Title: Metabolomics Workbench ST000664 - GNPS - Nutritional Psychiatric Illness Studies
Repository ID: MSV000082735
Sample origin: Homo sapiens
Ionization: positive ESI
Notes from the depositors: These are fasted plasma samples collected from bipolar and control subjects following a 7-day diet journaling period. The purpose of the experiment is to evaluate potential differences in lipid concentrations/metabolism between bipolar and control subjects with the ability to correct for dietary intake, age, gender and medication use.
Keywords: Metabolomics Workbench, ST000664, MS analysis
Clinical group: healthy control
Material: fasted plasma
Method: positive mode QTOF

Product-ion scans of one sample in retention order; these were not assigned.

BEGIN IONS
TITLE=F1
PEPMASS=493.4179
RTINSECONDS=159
59.0641 220
252.0547 13
307.1053 35
308.0986 106
317.2498 57
364.1659 61
364.1867 38
419.2229 66
433.2310 150
435.3716 50
476.2905 182
476.3060 44
491.8264 36
493.4159 999
END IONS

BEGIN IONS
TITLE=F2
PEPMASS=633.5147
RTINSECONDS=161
59.0633 183
333.1675 8
353.2033 8
355.2190 78
371.2036 25
534.2720 10
573.3043 10
598.5149 64
633.5118 999
END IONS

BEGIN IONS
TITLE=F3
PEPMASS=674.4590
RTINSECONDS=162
267.1220 300
323.1850 427
379.2490 46
415.1740 225
433.1844 235
471.2325 307
489.2465 342
527.2970 463
545.3077 732
583.3595 82
601.3680 313
639.4202 80
657.4298 182
674.4590 999
END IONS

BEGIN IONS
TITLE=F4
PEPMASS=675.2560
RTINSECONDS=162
267.1227 173
323.1846 195
324.1885 169
416.1781 108
434.1904 116
472.2381 142
490.2502 182
527.3007 122
528.3023 295
545.3111 164
546.3118 452
602.3737 246
658.4345 116
675.2565 999
END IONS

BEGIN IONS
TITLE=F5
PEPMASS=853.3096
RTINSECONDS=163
217.0178 314
659.2864 683
735.2792 30
853.3115 999
END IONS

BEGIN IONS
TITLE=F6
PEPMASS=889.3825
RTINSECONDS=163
59.0635 59
195.0366 286
253.0891 999
695.3559 299
889.3785 227
END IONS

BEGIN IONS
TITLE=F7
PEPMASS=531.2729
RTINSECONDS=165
119.0856 557
133.0646 112
201.0437 35
263.1296 71
307.1157 43
397.2004 81
411.1797 67
531.2695 999
END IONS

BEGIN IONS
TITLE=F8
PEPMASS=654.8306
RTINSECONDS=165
337.0218 59
393.0836 59
525.1767 167
526.1792 54
581.2390 556
582.2432 230
637.3000 999
638.3053 614
END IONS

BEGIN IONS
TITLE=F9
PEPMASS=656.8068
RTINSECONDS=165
526.1771 42
527.1818 86
581.2384 76
582.2371 108
583.2416 400
584.2445 69
637.3002 214
638.3026 47
639.3063 999
640.3094 196
656.8002 45
END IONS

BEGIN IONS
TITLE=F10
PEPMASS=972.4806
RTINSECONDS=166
581.2415 124
637.3017 999
654.3259 225
972.4760 130
END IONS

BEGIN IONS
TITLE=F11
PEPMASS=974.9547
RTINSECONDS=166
581.2372 229
637.2962 999
638.3015 116
639.3106 113
640.3056 47
643.2940 43
654.3328 189
659.2844 687
974.9554 580
END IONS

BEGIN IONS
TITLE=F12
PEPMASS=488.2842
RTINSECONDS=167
295.1947 775
313.2056 175
369.2316 131
429.2515 999
430.2539 77
488.2842 143
END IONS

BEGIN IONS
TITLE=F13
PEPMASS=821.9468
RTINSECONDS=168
353.2636 66
581.2374 142
637.2985 702
654.3298 170
656.8031 185
659.2817 999
660.2861 46
821.9348 150
END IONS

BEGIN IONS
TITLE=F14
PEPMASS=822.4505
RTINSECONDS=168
475.2995 74
492.1783 104
525.1792 48
581.2389 159
582.2402 81
637.3016 751
638.3013 427
654.3307 259
655.3342 137
656.8015 120
657.3139 285
659.2823 999
660.2891 637
822.4600 43
END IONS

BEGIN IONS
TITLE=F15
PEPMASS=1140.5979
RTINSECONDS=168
504.2932 88
637.3011 576
637.3530 113
638.2839 95
638.3084 515
659.2704 331
660.2585 168
660.2839 240
713.4927 100
774.4296 104
974.9454 286
975.4315 193
975.4631 999
1140.6062 227
END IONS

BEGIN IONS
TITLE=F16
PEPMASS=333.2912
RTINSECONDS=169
57.0734 80
67.0593 50
71.0860 44
72.0886 52
85.1015 52
109.1003 73
110.1034 52
239.2377 63
240.2380 81
241.2412 218
259.2570 46
313.2640 92
315.2803 999
333.2870 231
END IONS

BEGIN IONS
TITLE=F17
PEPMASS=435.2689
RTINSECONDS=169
104.9919 120
301.2069 97
353.2642 999
375.2428 199
435.2679 286
END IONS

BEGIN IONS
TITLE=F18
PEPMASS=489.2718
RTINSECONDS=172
295.1939 657
313.2069 126
369.2320 102
429.2493 999
END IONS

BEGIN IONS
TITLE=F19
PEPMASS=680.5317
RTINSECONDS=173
184.0723 196
240.2397 192
313.2720 665
314.2765 761
315.2792 358
331.2850 789
332.2892 999
333.2907 719
348.3132 395
349.3107 557
350.2594 703
350.3131 313
515.3931 795
663.4541 739
END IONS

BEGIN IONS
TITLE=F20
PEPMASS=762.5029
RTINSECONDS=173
295.1928 170
313.2007 38
369.2333 69
432.2267 708
450.2397 35
699.5031 58
700.5115 104
762.5025 999
END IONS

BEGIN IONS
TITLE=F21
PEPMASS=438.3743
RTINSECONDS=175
59.0622 155
89.0616 100
107.9660 54
133.0856 271
151.1023 165
177.1086 96
232.9842 63
239.1498 959
353.2670 175
367.2943 40
376.2506 80
421.3490 550
421.3844 42
438.3710 999
END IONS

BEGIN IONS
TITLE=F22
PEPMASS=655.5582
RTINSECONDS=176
59.0629 77
526.1797 81
581.2358 58
582.2449 360
638.3040 999
655.5554 707
END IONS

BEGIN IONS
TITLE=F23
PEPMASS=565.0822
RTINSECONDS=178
195.0355 288
310.9966 66
329.0065 103
371.0536 999
565.0822 87
END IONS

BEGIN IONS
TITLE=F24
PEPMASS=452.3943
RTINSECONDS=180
89.0598 183
133.0854 251
177.1104 114
177.1170 43
239.1478 999
389.3390 46
417.3306 98
417.3712 66
435.3656 539
452.3880 911
END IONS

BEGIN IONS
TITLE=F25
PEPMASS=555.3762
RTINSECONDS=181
59.0625 153
223.0650 247
224.0624 138
266.9960 188
267.9974 144
281.0480 106
282.0531 176
355.0688 287
356.0703 602
371.0992 419
372.1001 999
538.1602 119
538.4371 117
555.3784 797
END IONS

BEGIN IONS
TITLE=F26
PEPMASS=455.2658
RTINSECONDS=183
321.2098 999
335.2252 108
339.2217 161
395.2462 228
455.2698 760
END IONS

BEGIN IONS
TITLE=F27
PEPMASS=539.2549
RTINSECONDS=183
107.0483 77
159.0799 481
184.0734 306
371.0516 92
392.3554 126
477.2366 87
477.2557 113
479.2620 174
483.1877 146
504.3967 152
504.4112 230
521.3832 73
522.4194 722
539.2534 999
END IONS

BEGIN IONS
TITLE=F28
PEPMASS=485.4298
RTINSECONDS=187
100.1129 999
321.2072 400
322.2232 424
427.3029 489
END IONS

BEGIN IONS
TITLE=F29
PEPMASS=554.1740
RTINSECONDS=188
207.0292 93
223.0644 307
266.9958 252
281.0496 272
297.0835 45
341.0170 46
355.0685 830
371.0997 999
537.1395 98
END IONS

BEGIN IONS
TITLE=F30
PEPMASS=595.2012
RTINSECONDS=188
59.0629 368
239.0017 87
279.2267 121
401.1878 210
401.2038 164
406.3819 97
448.3410 102
533.2379 149
542.4628 338
559.4730 210
560.4742 999
577.4797 252
578.4767 685
595.1995 885
END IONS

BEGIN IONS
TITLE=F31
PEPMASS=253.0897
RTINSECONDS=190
59.0625 407
114.9530 55
116.9678 774
134.9787 61
195.0359 999
253.0900 121
END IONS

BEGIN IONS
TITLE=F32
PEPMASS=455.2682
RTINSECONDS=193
261.1142 51
321.2104 999
339.2237 73
395.2452 265
437.2986 79
455.2675 513
END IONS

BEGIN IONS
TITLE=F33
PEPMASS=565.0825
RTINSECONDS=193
195.0351 255
310.9921 63
329.0051 136
371.0533 999
565.0765 73
END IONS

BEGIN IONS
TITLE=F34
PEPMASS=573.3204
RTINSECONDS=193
116.9664 53
119.0872 119
133.1008 78
161.1324 266
195.0357 375
217.0174 999
263.1272 43
379.2795 289
411.0418 112
469.2104 49
496.1862 42
532.2332 43
556.3117 59
573.3181 816
END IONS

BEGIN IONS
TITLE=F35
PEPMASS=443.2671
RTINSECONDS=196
309.2098 531
323.2250 999
327.2198 106
341.2353 163
383.2502 293
443.2668 465
END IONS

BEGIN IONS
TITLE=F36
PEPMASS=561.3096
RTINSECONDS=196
217.0181 999
367.2840 101
561.3087 357
END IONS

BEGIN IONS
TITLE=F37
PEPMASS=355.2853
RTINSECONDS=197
59.0630 496
103.0781 875
239.2381 999
END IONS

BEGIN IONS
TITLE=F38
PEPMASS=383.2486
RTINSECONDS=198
323.2246 999
341.2383 169
383.2466 124
END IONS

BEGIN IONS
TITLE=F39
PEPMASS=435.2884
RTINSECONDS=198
109.0065 34
127.0158 104
137.1295 17
165.0285 108
165.0391 18
183.0405 25
195.0381 43
199.1373 15
217.0136 21
314.9931 32
400.3271 36
400.3511 22
417.3658 44
435.2833 999
END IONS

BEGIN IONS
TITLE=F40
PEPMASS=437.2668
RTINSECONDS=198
59.0628 411
127.0160 44
217.0130 38
256.9647 62
256.9742 21
396.2590 103
402.3444 78
437.2705 999
END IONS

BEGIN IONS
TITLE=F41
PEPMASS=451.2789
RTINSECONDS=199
59.0627 408
342.3000 307
342.3378 102
369.2948 106
389.2659 182
391.2692 73
405.3665 149
416.3279 75
416.3505 444
434.3154 192
434.3648 365
451.2786 999
END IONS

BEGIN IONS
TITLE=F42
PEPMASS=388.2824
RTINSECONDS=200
121.0627 311
129.0574 342
133.0632 128
133.0944 256
165.0887 652
177.1095 169
259.1307 999
315.2028 479
328.2197 230
371.1941 244
371.2290 305
371.3127 786
371.3340 244
388.2819 705
END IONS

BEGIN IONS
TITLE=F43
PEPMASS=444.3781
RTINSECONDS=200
59.0629 787
310.2103 73
323.2254 61
324.2285 235
342.2387 46
384.2538 105
444.3770 999
END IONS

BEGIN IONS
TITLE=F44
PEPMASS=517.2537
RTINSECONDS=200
97.0744 13
116.9695 14
148.8879 48
232.9807 306
250.9938 52
517.2532 999
END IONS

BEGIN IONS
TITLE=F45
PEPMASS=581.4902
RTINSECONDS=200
59.0630 119
116.9691 86
195.0363 999
196.0379 125
237.0766 77
521.2467 144
545.4937 140
581.4923 609
END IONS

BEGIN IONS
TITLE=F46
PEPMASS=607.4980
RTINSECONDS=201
323.2256 999
341.2349 266
367.2834 82
413.2650 52
547.2508 40
549.3337 40
607.4962 851
END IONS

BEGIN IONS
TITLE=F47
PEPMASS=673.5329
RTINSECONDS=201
329.2412 999
367.2762 128
389.2603 79
613.3966 65
613.4718 57
656.5420 59
673.5333 712
END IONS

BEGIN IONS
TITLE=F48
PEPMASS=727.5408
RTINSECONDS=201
309.2098 133
323.2225 179
341.2312 61
383.2474 96
441.9809 44
443.2687 215
607.4960 217
667.5157 999
727.5442 135
END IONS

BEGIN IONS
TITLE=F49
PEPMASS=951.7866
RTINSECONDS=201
309.2057 60
323.2278 54
607.4909 45
667.5150 999
685.5251 53
891.7658 58
END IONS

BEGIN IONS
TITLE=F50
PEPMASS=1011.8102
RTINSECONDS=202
635.4948 42
667.5179 999
727.4663 45
727.5276 90
951.7554 64
END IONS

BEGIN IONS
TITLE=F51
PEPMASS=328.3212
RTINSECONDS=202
57.0720 12
62.0627 62
75.0254 34
95.0898 18
117.0734 33
154.0700 19
195.0342 30
216.0194 11
270.2816 12
310.3062 52
311.2142 16
311.2292 11
311.2940 125
328.3175 999
END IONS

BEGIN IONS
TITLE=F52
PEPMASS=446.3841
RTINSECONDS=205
59.0627 684
60.0554 58
60.0696 154
311.3012 44
405.2224 200
411.3293 151
411.3666 50
411.3866 151
429.2983 103
429.3670 52
429.3919 103
446.3864 999
END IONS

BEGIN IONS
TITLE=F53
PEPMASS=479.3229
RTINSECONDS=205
59.0626 478
116.9694 27
195.0349 112
285.1636 43
309.2018 44
314.9763 37
314.9852 22
323.2158 45
443.3796 40
461.3753 63
461.3899 29
479.3231 999
END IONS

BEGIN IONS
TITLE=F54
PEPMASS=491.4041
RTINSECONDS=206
59.0626 484
195.0325 53
210.1780 28
227.2047 21
379.1845 65
431.2349 89
432.2583 30
491.4008 999
END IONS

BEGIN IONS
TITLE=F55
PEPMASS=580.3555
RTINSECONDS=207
116.9687 110
134.9782 42
195.0358 999
298.3152 52
545.4261 90
562.4228 51
562.4814 234
END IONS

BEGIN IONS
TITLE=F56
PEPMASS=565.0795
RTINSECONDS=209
195.0374 196
310.9986 54
329.0057 129
371.0542 999
509.1828 66
565.0879 64
END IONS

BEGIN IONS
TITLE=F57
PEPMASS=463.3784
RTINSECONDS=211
59.0632 43
137.0577 37
177.0921 213
281.0531 35
342.0248 69
385.3532 34
389.3221 51
399.3549 53
403.3565 134
417.3694 42
427.3578 166
445.3650 616
446.1180 52
463.3734 999
END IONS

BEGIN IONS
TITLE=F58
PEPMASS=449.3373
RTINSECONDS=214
59.0630 999
195.0356 175
253.0875 41
254.0889 51
341.2998 174
342.3065 218
367.2831 49
414.3173 52
432.3245 103
432.3436 67
432.3569 56
449.3381 819
END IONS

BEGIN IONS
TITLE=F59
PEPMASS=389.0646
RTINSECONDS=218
116.9681 271
134.9784 43
195.0359 999
371.0536 186
389.0642 52
END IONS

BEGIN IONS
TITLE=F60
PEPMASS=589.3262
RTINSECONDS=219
59.0635 195
201.0435 102
395.0733 298
427.0084 20
587.4270 20
589.3240 999
END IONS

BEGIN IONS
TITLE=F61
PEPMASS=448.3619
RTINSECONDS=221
129.0553 172
195.0381 83
196.0385 78
267.2696 78
341.3043 821
383.3165 83
395.3130 181
413.3232 999
431.3400 567
448.3639 407
END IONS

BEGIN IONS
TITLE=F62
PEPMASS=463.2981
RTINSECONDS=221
104.9935 104
329.2409 107
381.2971 999
403.2798 227
463.3027 266
END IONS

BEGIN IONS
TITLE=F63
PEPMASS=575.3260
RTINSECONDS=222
217.0186 999
381.2942 137
575.3281 280
END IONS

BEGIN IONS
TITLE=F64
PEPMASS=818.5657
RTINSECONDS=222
323.2239 181
397.2621 68
460.2565 743
755.5737 62
756.5695 47
818.5645 999
END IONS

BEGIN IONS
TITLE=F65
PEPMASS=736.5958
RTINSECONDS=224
267.2677 81
268.2704 97
341.3037 378
342.3071 515
343.3094 317
359.3138 514
360.3172 825
361.3205 477
376.3398 274
377.3437 436
378.2881 999
378.3460 282
557.4405 961
736.5978 125
END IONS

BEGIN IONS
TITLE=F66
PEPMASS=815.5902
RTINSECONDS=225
323.2244 222
341.2356 46
397.2604 91
415.2710 61
457.2819 999
663.5190 95
681.5293 104
755.5656 442
815.5884 955
END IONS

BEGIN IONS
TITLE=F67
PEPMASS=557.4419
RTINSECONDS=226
223.0499 58
245.1581 94
323.2253 238
341.3028 42
378.2891 979
415.2710 143
557.4406 999
END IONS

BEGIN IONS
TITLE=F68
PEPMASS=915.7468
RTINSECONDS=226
378.2890 446
557.4418 999
557.9437 57
736.5963 259
END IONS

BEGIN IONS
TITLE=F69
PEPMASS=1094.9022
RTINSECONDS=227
376.3410 42
378.2881 188
557.4418 999
557.9459 46
736.5939 353
915.7484 61
END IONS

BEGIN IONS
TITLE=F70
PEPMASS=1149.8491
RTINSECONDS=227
681.5316 45
755.5681 174
791.5430 999
1149.8512 100
END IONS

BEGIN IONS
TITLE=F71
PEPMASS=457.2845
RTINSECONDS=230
323.2258 999
341.2369 170
397.2625 109
457.2829 855
END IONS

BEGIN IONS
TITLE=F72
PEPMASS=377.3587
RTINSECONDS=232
267.2687 44
268.2721 221
286.2837 54
342.3090 999
360.3194 484
END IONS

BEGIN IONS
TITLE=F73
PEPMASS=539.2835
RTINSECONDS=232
213.0068 54
405.2279 208
479.2645 999
539.2828 284
END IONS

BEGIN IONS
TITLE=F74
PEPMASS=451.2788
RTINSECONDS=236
59.0633 564
151.0981 70
195.0349 93
214.9514 51
342.0580 58
347.3152 124
348.3189 358
390.9740 248
408.9875 52
416.3566 60
433.3834 61
434.3683 61
434.3914 108
451.2800 999
END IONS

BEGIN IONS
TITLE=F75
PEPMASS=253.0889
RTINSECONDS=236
59.0631 390
116.9681 639
134.9791 41
195.0362 999
253.0898 122
END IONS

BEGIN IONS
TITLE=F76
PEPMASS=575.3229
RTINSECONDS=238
217.0187 999
381.2872 212
457.2660 268
465.1586 49
515.1779 52
557.4606 54
558.4440 216
558.4659 162
575.3223 465
END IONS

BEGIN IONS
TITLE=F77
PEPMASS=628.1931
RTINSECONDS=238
207.0309 82
223.0626 242
266.9992 165
281.0489 243
297.0816 120
341.0208 190
355.0683 874
371.1012 999
389.1205 59
429.0893 212
445.1166 337
504.2388 56
593.1481 114
628.1901 664
END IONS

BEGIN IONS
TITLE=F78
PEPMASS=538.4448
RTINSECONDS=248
83.0863 43
100.1143 169
207.0341 24
223.0687 34
281.0482 58
283.0421 41
297.0853 51
404.3157 30
485.4360 32
497.2707 36
503.3968 22
521.1385 101
521.2326 11
538.4462 999
END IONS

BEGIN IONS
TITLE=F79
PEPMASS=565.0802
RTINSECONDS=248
195.0373 255
310.9951 56
329.0061 141
371.0527 999
565.0883 101
END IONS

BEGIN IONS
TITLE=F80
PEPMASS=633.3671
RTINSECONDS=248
116.9671 119
184.0703 79
195.0369 999
299.1353 45
448.1120 50
557.4041 65
597.4337 79
616.3578 48
633.3621 268
END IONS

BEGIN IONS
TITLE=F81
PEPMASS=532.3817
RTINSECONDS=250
133.0847 94
156.1373 169
174.1486 107
185.1140 79
195.0366 140
238.0830 72
313.2747 103
325.3084 314
353.3106 65
472.2786 227
497.3784 78
497.4067 129
515.3476 263
532.3863 999
END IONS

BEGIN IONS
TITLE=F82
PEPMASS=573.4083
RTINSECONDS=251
59.0628 217
119.0875 72
133.1042 15
161.1309 142
175.1121 15
195.0347 32
263.1295 39
295.2232 13
307.1064 13
323.2329 21
411.1883 62
538.4327 18
556.4122 18
573.4086 999
END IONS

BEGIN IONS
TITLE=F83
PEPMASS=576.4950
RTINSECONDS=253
279.2289 546
523.4454 66
541.4604 135
559.4683 999
576.4925 842
END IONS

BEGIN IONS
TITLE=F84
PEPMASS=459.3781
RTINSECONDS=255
59.0635 999
195.0343 63
314.9849 69
324.2266 47
325.2138 58
325.2314 152
338.9682 48
396.9996 52
398.9846 65
399.3456 116
441.3400 41
459.3798 610
END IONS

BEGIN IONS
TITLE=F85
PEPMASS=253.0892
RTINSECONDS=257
59.0629 406
116.9682 707
134.9785 63
195.0360 999
253.0872 119
END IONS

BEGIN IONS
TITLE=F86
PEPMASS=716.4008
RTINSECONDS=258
119.0852 336
197.0965 59
285.1704 71
291.2406 54
327.1965 57
417.2205 216
431.2328 110
493.4496 70
563.2800 294
563.2968 113
565.3040 361
573.3905 101
699.3635 999
699.3961 180
END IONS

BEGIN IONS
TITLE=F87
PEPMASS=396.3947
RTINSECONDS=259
59.0627 717
101.0613 73
113.1328 49
119.0712 41
121.0295 47
149.0229 999
249.0777 125
261.1502 164
379.2126 453
396.3930 480
END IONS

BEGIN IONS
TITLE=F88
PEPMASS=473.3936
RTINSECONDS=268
59.0631 999
195.0370 241
237.0815 117
279.0924 121
473.3954 868
END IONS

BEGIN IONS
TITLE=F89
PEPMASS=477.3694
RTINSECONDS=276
59.0628 291
89.0588 80
376.2909 368
394.3105 63
436.3066 999
436.3247 189
460.2922 68
477.3721 337
END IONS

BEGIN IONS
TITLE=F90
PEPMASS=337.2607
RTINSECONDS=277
59.0635 125
174.9202 57
195.0410 61
201.0443 185
201.0570 119
275.0490 72
277.0321 144
279.0945 999
END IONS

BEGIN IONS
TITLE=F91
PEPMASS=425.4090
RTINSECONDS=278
88.0771 999
239.1513 99
365.1891 82
END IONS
